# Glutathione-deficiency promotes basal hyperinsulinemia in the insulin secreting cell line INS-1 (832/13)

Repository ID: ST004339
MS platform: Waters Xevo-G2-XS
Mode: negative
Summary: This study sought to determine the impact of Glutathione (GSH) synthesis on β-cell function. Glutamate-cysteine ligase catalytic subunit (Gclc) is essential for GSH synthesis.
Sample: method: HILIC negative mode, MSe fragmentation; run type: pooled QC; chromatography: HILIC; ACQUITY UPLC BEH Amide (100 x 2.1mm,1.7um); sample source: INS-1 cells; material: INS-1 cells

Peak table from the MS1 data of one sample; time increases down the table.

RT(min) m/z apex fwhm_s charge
0.14 267.070 6.6e3 13 -
0.14 381.117 4.5e3 5 -
0.16 226.055 2.8e3 12 -
0.17 282.254 8.3e3 11 -
0.17 279.166 4.8e3 11 -
0.17 242.104 4.8e3 4 -
0.17 593.165 4.5e3 14 1
0.17 398.118 2.2e3 18 -
0.19 397.114 4.7e3 5 -
0.19 502.146 2.6e3 9 -
0.21 96.978 3.8e3 10 -
0.23 268.065 3.8e3 10 -
0.24 305.088 8.6e3 12 -
0.24 162.967 2.2e3 15 -
0.26 215.075 4.2e3 5 -
0.26 360.951 2.2e3 8 -
0.28 258.964 5.3e3 16 -
0.28 274.886 4.9e3 12 -
0.29 233.929 1.3e4 15 -
0.31 341.206 4.6e3 9 -
0.33 242.107 5.1e3 8 -
0.33 300.916 4.9e3 21 -
0.33 158.942 4.1e3 21 -
0.36 98.950 6.2e4 3 -
0.38 478.206 6.8e4 3 -
0.38 509.337 2.1e4 5 -
0.38 168.991 2.0e4 5 -
0.40 201.024 1.4e4 5 -
0.41 277.152 2.4e4 8 -
0.41 79.958 1.1e4 5 -
0.41 405.230 1.0e4 5 -
0.41 171.142 8.9e3 3 -
0.45 479.289 4.7e4 5 -
0.45 368.241 2.5e4 5 -
0.47 393.178 6.0e4 5 -
0.47 349.210 4.7e4 4 -
0.48 451.204 1.9e4 6 -
0.50 709.442 6.6e4 4 -
0.50 521.280 3.6e4 8 -
0.50 628.332 2.3e4 5 -
0.50 227.204 2.2e4 4 -
0.50 497.300 1.9e4 12 -
0.50 76.970 1.8e4 3 -
0.52 357.015 2.3e4 8 -
0.55 551.301 1.3e4 9 -
0.56 373.045 5.2e4 4 -
0.58 144.043 5.6e4 4 -
0.58 158.061 4.4e4 7 -
0.58 135.043 4.0e4 7 -
0.58 119.975 3.4e4 5 -
0.58 193.087 2.0e4 5 -
0.60 307.263 6.0e4 6 -
0.60 466.303 5.2e4 4 -
0.61 750.514 4.1e4 6 -
0.61 713.440 4.0e4 5 -
0.61 1123.759 1.3e4 5 -
0.63 904.494 4.7e4 3 1
0.63 1073.738 8.8e3 5 -
0.63 1077.769 7.5e3 4 -
0.63 1071.729 7.4e3 5 -
0.65 284.436 4.9e4 7 -
0.65 589.515 3.6e4 4 -
0.65 180.033 3.2e4 3 -
0.65 587.499 2.9e4 4 -
0.65 886.606 2.0e4 7 1
0.65 1051.760 1.1e4 5 1
0.67 267.231 5.6e4 6 -
0.67 559.468 3.4e4 5 -
0.67 557.453 3.2e4 4 -
0.67 270.252 3.0e4 8 -
0.67 351.253 2.8e4 5 -
0.67 1049.741 1.2e4 8 -
0.67 527.394 1.1e4 5 -
0.67 347.218 8.5e3 4 -
0.67 1047.726 7.3e3 5 -
0.68 337.236 6.1e4 4 -
0.68 367.145 5.4e4 4 -
0.68 341.270 3.3e4 6 -
0.68 239.201 2.5e4 3 -
0.68 683.500 1.2e4 5 -
0.68 1023.723 1.2e4 4 -
0.68 549.423 8.5e3 5 -
0.68 1021.712 7.2e3 4 -
0.70 148.039 4.9e4 5 -
0.70 499.362 3.9e4 4 -
0.70 369.299 3.7e4 10 -
0.70 802.517 3.6e4 4 1
0.70 355.283 2.7e4 4 -
0.70 397.333 2.7e4 8 -
0.70 358.152 2.2e4 7 -
0.70 383.316 2.0e4 6 -
0.72 417.239 6.6e4 4 -
0.72 399.310 2.3e4 4 -
0.73 505.351 6.5e4 3 -
0.73 356.280 6.0e4 7 1
0.73 241.070 6.0e4 3 -
0.73 417.244 4.2e4 10 -
0.73 705.474 3.7e4 4 1
0.73 453.396 3.0e4 4 -
0.73 425.359 2.3e4 6 -
0.73 495.437 1.7e4 3 -
0.75 315.254 6.6e4 4 -
0.75 922.651 6.4e4 3 1
0.75 849.568 6.3e4 6 -
0.75 862.561 6.0e4 5 -
0.75 904.606 5.7e4 4 -
0.75 918.624 4.8e4 4 1
0.75 906.620 4.5e4 4 -
0.75 436.282 3.0e4 3 -
0.77 255.088 6.4e4 7 -
0.77 695.470 6.3e4 4 -
0.77 731.541 5.0e4 13 -
0.77 673.477 3.8e4 5 1
0.77 645.447 3.2e4 14 -
0.77 669.453 2.7e4 5 -
0.77 704.468 1.9e4 4 -
0.79 703.511 2.1e4 33 -
0.79 167.978 5.7e3 6 -
0.79 277.216 5.3e3 8 -
0.80 910.650 8.0e3 19 -
0.80 1065.832 5.0e3 49 1
0.80 1088.829 4.8e3 35 -
0.80 816.863 3.8e3 8 -
0.82 1086.811 3.1e3 23 -
0.84 171.137 4.1e4 4 -
0.84 1014.809 1.3e4 19 1
0.84 312.171 1.1e4 46 -
0.84 1040.829 1.0e4 19 1
0.84 1012.795 9.3e3 20 1
0.84 1036.797 6.9e3 44 1
0.84 241.216 6.1e3 11 -
0.84 1039.814 3.6e3 23 -
0.84 205.158 2.7e3 7 -
0.84 1070.742 2.7e3 19 -
0.84 958.748 2.6e3 9 -
0.85 129.091 2.6e4 8 -
0.85 158.060 1.3e4 14 -
0.85 986.780 9.5e3 22 1
0.85 135.970 6.8e3 45 -
0.85 661.515 6.8e3 6 -
0.85 268.095 6.5e3 9 -
0.85 201.111 5.4e3 8 -
0.85 285.272 4.7e3 11 -
0.85 1090.841 4.4e3 43 -
0.85 1060.799 4.1e3 16 -
0.85 1068.860 3.2e3 21 -
0.85 1056.729 3.1e3 19 -
0.87 181.995 1.1e4 10 -
0.87 242.101 4.2e3 10 -
0.87 149.042 3.3e3 53 -
0.87 804.863 3.0e3 7 -
0.87 300.261 2.8e3 6 -
0.87 266.151 2.3e3 32 -
0.89 822.545 6.5e4 11 -
0.89 888.671 2.2e4 10 -
0.89 915.689 7.3e3 12 -
0.89 321.209 7.0e3 5 -
0.89 966.711 5.8e3 6 -
0.89 965.706 5.3e3 9 -
0.89 351.251 4.5e3 44 -
0.89 311.295 3.6e3 26 -
0.89 476.282 2.4e3 5 -
0.91 716.796 3.7e4 17 -
0.91 776.830 3.0e4 14 -
0.91 297.152 2.0e4 23 -
0.91 249.112 1.5e4 9 -
0.91 784.521 8.2e3 4 -
0.91 99.924 4.6e3 33 -
0.91 445.276 3.6e3 10 -
0.91 497.163 2.7e3 7 -
0.92 229.038 1.9e4 15 -
0.92 114.934 5.8e3 28 -
0.92 183.101 5.1e3 8 -
0.92 197.117 4.1e3 19 -
0.92 159.101 3.1e3 20 -
0.92 193.087 2.9e3 16 -
0.94 256.233 4.5e4 6 -
0.94 273.066 9.5e3 6 -
0.94 158.938 6.4e3 55 -
0.94 146.023 5.5e3 40 -
0.94 717.010 4.2e3 14 -
0.94 422.332 3.6e3 9 -
0.94 683.462 2.7e3 14 -
0.94 941.621 2.3e3 10 -
0.96 948.670 7.1e4 4 1
0.96 976.700 4.3e4 4 1
0.96 225.111 3.9e4 7 1
0.96 211.094 3.7e4 7 -
0.96 898.654 3.3e4 5 1
0.96 974.684 3.2e4 4 1
0.96 922.654 2.7e4 6 -
0.96 978.715 2.5e4 4 1
0.96 295.263 2.4e4 17 1
0.96 860.639 1.7e4 13 1
0.96 248.579 1.3e4 10 -
0.96 886.650 1.0e4 12 -
0.96 889.673 9.2e3 10 -
0.96 1002.724 9.2e3 7 -
0.96 317.091 6.5e3 8 -
0.96 449.360 6.3e3 5 -
